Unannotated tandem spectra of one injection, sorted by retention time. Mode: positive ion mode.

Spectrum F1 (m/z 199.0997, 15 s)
110.0085 | 100
115.9563 | 22
115.9798 | 35
116.9718 | 31
123.0407 | 36
128.0222 | 34
143.9915 | 24
156.9392 | 30
158.9243 | 39
158.9695 | 13
159.9895 | 34
172.0584 | 28
177.9720 | 18
178.0357 | 41
182.9454 | 28
183.0773 | 35
184.0477 | 40
188.9187 | 17
190.0524 | 20
197.0071 | 35

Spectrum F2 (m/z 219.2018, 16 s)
78.9724 | 90
98.9762 | 50
109.9941 | 69
129.0556 | 76
129.1663 | 48
131.0020 | 67
131.0953 | 78
143.9990 | 96
147.1120 | 38
150.0121 | 47
150.0303 | 88
156.9995 | 66
159.0426 | 86
159.9974 | 67
161.0269 | 64
161.0478 | 100
171.9884 | 57
177.0119 | 81
177.9778 | 28
177.9964 | 72
178.1318 | 26
179.0197 | 81
189.0258 | 76
189.9981 | 36
190.0618 | 84
192.0548 | 64
197.0970 | 93
199.0036 | 79
199.9421 | 47
199.9814 | 86
200.0940 | 59

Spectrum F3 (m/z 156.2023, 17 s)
96.0160 | 40
96.0687 | 21
101.8990 | 25
103.0327 | 27
106.9422 | 28
110.0714 | 100
111.0188 | 34
111.0777 | 28
112.0483 | 21
119.9863 | 9
122.0193 | 17
127.0139 | 32
129.0352 | 15
132.0218 | 31
138.0529 | 26
142.1311 | 32
147.0276 | 8
150.9076 | 20

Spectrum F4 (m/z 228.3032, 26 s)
91.9502 | 22
113.9615 | 67
118.1383 | 63
128.1163 | 77
128.9599 | 62
129.0977 | 90
141.9647 | 87
142.9473 | 100
142.9687 | 73
145.8831 | 78
145.9311 | 67
151.1463 | 82
157.9897 | 55
158.9639 | 42
166.0922 | 88
166.9734 | 52
167.0672 | 65
169.8702 | 30
169.8883 | 53
169.9921 | 45
179.0745 | 62
183.0471 | 93
186.9598 | 43
186.9897 | 52
188.9727 | 47
204.9595 | 43
209.0353 | 53
211.0940 | 45
221.1395 | 73

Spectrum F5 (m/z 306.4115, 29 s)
95.9356 | 68
127.0378 | 72
128.0691 | 19
129.0639 | 28
154.9810 | 30
172.9777 | 53
175.0708 | 100
183.9662 | 42
185.1310 | 51
193.9081 | 29
201.1214 | 57
212.0143 | 47
212.8610 | 84
218.9588 | 47
219.0147 | 38
219.1346 | 66
240.0349 | 9
247.0701 | 38
268.9712 | 75
272.8745 | 27
277.0674 | 47
278.1579 | 37
284.9443 | 58
286.1747 | 41
286.2959 | 38
288.1504 | 48

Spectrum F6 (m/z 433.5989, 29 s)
159.1622 | 33
212.0955 | 26
226.0749 | 16
228.1187 | 100
228.2398 | 11
229.1333 | 35
240.1952 | 13
256.1295 | 30
317.9675 | 25
338.9930 | 30
347.0215 | 24
353.0774 | 26
360.0647 | 27
360.0949 | 15
371.1224 | 26
391.2524 | 27
395.2528 | 26
412.2654 | 19
431.7503 | 69
431.8950 | 8

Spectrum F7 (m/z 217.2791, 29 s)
95.0123 | 100
111.0119 | 87
159.0869 | 77
170.0518 | 68
173.1243 | 70
181.0849 | 68
199.0698 | 70
208.9779 | 87
215.1369 | 87

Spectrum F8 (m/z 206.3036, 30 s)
102.0509 | 36
115.0367 | 17
121.9726 | 30
124.0488 | 35
132.8545 | 38
143.1236 | 35
145.1106 | 37
145.9554 | 31
147.9450 | 41
151.0952 | 12
169.0805 | 32
170.0105 | 58
170.1143 | 33
174.9748 | 48
180.0665 | 42
185.0202 | 31
186.9557 | 100
186.9811 | 44
187.0934 | 33
187.9624 | 26
188.1283 | 72
189.1357 | 33
204.0807 | 24

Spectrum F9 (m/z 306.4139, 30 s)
119.9836 | 34
132.1021 | 52
147.0741 | 37
175.0691 | 100
176.0791 | 44
191.9519 | 48
198.0832 | 31
203.1098 | 14
219.1294 | 41
235.9532 | 34
243.0590 | 29
260.1636 | 39
265.0121 | 36
266.7899 | 27
272.9174 | 44
280.0260 | 39
286.3298 | 11
287.8940 | 13

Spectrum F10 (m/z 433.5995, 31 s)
142.0214 | 21
146.9642 | 29
151.0878 | 27
228.1195 | 100
229.1201 | 53
230.1223 | 25
283.9950 | 30
299.1686 | 18
334.8778 | 19
335.0198 | 19
341.1946 | 28
373.1606 | 25
388.2129 | 27
393.1636 | 14
393.2426 | 26

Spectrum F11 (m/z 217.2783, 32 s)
109.0670 | 80
112.9889 | 82
126.0331 | 93
126.9527 | 79
133.0173 | 34
141.0509 | 39
157.8398 | 100
158.1549 | 82
168.9201 | 70
174.9904 | 82
178.0353 | 79
186.9246 | 57
201.1130 | 59
208.1419 | 98
210.0492 | 68
215.0523 | 80
215.0844 | 64
215.1574 | 84

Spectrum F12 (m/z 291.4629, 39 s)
141.0650 | 49
142.1217 | 100
149.0965 | 74
149.8504 | 44
159.0794 | 42
160.1330 | 57
162.0692 | 24
174.9483 | 49
186.1637 | 52
193.0199 | 7
202.9821 | 58
219.1715 | 23
230.8863 | 40
231.9607 | 54
244.0026 | 45
244.1207 | 44
246.0236 | 54
253.1770 | 57
258.7245 | 6
271.2698 | 52
273.2184 | 89
273.2426 | 43
274.9883 | 48
278.1380 | 21

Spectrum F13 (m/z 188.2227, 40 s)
97.9669 | 36
113.9743 | 46
115.0515 | 37
117.0575 | 58
118.0659 | 57
129.0526 | 28
131.0058 | 62
143.0711 | 45
145.9361 | 53
146.0574 | 100
148.9702 | 47
152.9494 | 58
162.9619 | 42
163.9437 | 27
168.9692 | 42
170.0518 | 44
171.0625 | 37

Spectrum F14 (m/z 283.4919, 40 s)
97.1299 | 49
137.1304 | 75
149.0236 | 69
164.9795 | 57
173.0614 | 74
182.0822 | 95
187.1640 | 39
202.9821 | 72
209.1908 | 85
211.1000 | 69
221.1485 | 49
221.9481 | 46
227.0751 | 77
236.9626 | 62
238.1154 | 77
238.1861 | 23
239.8777 | 49
241.2416 | 23
243.2480 | 85
247.2358 | 48
264.1576 | 100
267.1472 | 93
267.2252 | 15
270.1127 | 8
281.0921 | 46

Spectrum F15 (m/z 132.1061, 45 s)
97.9865 | 100
113.9636 | 86
114.1038 | 31
114.9618 | 86

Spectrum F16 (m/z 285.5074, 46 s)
103.0805 | 62
109.1001 | 53
113.0586 | 48
117.0897 | 63
125.0944 | 53
131.1036 | 67
147.1135 | 100
149.1425 | 42
150.1378 | 78
153.1290 | 80
166.9322 | 73
167.1379 | 55
169.0492 | 73
170.0102 | 90
176.0313 | 88
181.1570 | 72
186.8832 | 57
187.1638 | 63
193.9883 | 57
199.0023 | 72
205.1931 | 72
208.1245 | 87
213.0728 | 57
216.9936 | 70
225.1126 | 23
239.0155 | 63
240.9695 | 62
241.8690 | 23
243.0586 | 80
245.9797 | 42
247.2419 | 70
248.8618 | 45
250.9437 | 37
259.9193 | 15
265.2513 | 68
283.1804 | 58

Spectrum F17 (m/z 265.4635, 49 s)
95.0802 | 25
109.1003 | 62
130.0875 | 59
142.0474 | 59
161.0603 | 73
178.0167 | 51
181.1599 | 100
193.1997 | 43
197.9515 | 65
205.0964 | 65
221.0291 | 78
221.9037 | 98
225.2203 | 35
226.9283 | 54
227.9574 | 56
229.0190 | 51
237.0361 | 48

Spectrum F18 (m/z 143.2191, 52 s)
97.0652 | 79
117.0597 | 87
121.9923 | 77
122.0143 | 85
125.0946 | 79
126.9437 | 100
127.1119 | 81

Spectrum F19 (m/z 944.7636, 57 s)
113.0206 | 71
321.2469 | 71
377.3573 | 69
492.2911 | 71
609.8741 | 100
613.9587 | 82
656.9771 | 53
734.3386 | 78
767.0306 | 61
783.7829 | 43
826.7527 | 63
846.8661 | 59
858.3447 | 69
914.8922 | 90

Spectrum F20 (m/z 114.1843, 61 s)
110.9742 | 100

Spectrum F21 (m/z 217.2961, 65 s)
127.0737 | 83
156.9413 | 81
157.0869 | 83
168.0034 | 81
185.0769 | 65
201.1129 | 100
215.0464 | 71

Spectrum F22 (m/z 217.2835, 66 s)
154.9884 | 53
173.0431 | 100
174.9956 | 67
175.9285 | 91
205.0194 | 91
214.9472 | 78

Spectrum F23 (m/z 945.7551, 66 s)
488.1721 | 20
504.8260 | 19
662.6694 | 21
710.5593 | 3
713.0540 | 14
743.4610 | 8
755.1093 | 10
755.7272 | 24
787.6579 | 23
799.0049 | 24
800.9969 | 28
817.2095 | 35
829.5630 | 21
853.9316 | 23
855.0249 | 13
864.5158 | 27
932.2795 | 13
943.9936 | 100
944.1990 | 9

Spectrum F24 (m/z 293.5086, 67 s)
103.1129 | 18
111.0203 | 27
115.9559 | 21
135.0417 | 22
142.1208 | 20
146.1067 | 11
150.0600 | 19
160.1330 | 100
161.0552 | 12
161.1284 | 29
164.9207 | 20
166.0852 | 21
178.0724 | 21
190.0875 | 19
199.0502 | 20
217.8914 | 25
222.0666 | 17
230.9104 | 18
236.1578 | 20
255.2387 | 23
266.9228 | 17
276.2798 | 33

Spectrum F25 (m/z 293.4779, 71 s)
102.9089 | 10
136.0724 | 8
137.9796 | 7
140.1049 | 10
154.1030 | 9
158.1147 | 10
160.1338 | 100
160.9087 | 3
161.1412 | 14
161.1662 | 3
161.8742 | 7
162.1198 | 5
177.0014 | 8
181.0134 | 4
181.0795 | 9
205.0478 | 7
231.1674 | 8
247.0762 | 7
251.0415 | 8
252.0639 | 5
252.1176 | 3
259.1278 | 8
262.9721 | 6
272.9926 | 4
273.1472 | 8
273.2146 | 19
273.2622 | 3
274.2201 | 6

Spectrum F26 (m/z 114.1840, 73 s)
96.0448 | 100

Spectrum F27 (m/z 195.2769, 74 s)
110.0729 | 57
116.9608 | 67
117.0554 | 65
125.9795 | 30
134.9540 | 63
148.9703 | 80
151.9645 | 27
151.9940 | 100
155.9684 | 73
165.0001 | 57
168.9564 | 92

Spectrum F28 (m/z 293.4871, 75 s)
96.0234 | 17
114.0488 | 32
142.1209 | 11
145.9770 | 21
160.1297 | 100
161.1412 | 29
164.0967 | 27
205.2618 | 7
206.8954 | 18
208.8918 | 32
221.8889 | 14
236.0479 | 17
273.0522 | 19
273.2100 | 4
275.1205 | 15
277.1272 | 20
291.0859 | 7
291.1843 | 8
291.2285 | 18

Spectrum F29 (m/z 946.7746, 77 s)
349.0520 | 5
417.0461 | 27
575.6288 | 9
595.7728 | 34
600.8434 | 17
699.7672 | 19
708.6841 | 30
720.4316 | 15
729.7582 | 26
739.6480 | 12
748.7059 | 19
768.7345 | 18
819.3960 | 9
841.8313 | 43
846.3628 | 33
853.8051 | 34
943.8871 | 27
943.9844 | 100
944.1085 | 34
944.9816 | 19
945.2275 | 10

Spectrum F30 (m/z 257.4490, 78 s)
131.8819 | 83
153.1269 | 60
156.8369 | 10
181.1549 | 69
195.0655 | 88
198.9299 | 100
201.1867 | 60
227.9398 | 71
239.1516 | 94
255.1185 | 67

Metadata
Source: Homo sapiens
Mass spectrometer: maXis
Study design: Skin swabs from many body sites of two healthy volunteers were analysed by LC-MS/MS to map the molecular composition of the skin surface in 3D. Beauty products used by the subjects and blanks are also included.
Clinical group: healthy
Extract: ethanol-water (1:1)
Material: skin swab
Method: electrospray ionization (positive), C18 reverse phase, maXis Impact
Dataset: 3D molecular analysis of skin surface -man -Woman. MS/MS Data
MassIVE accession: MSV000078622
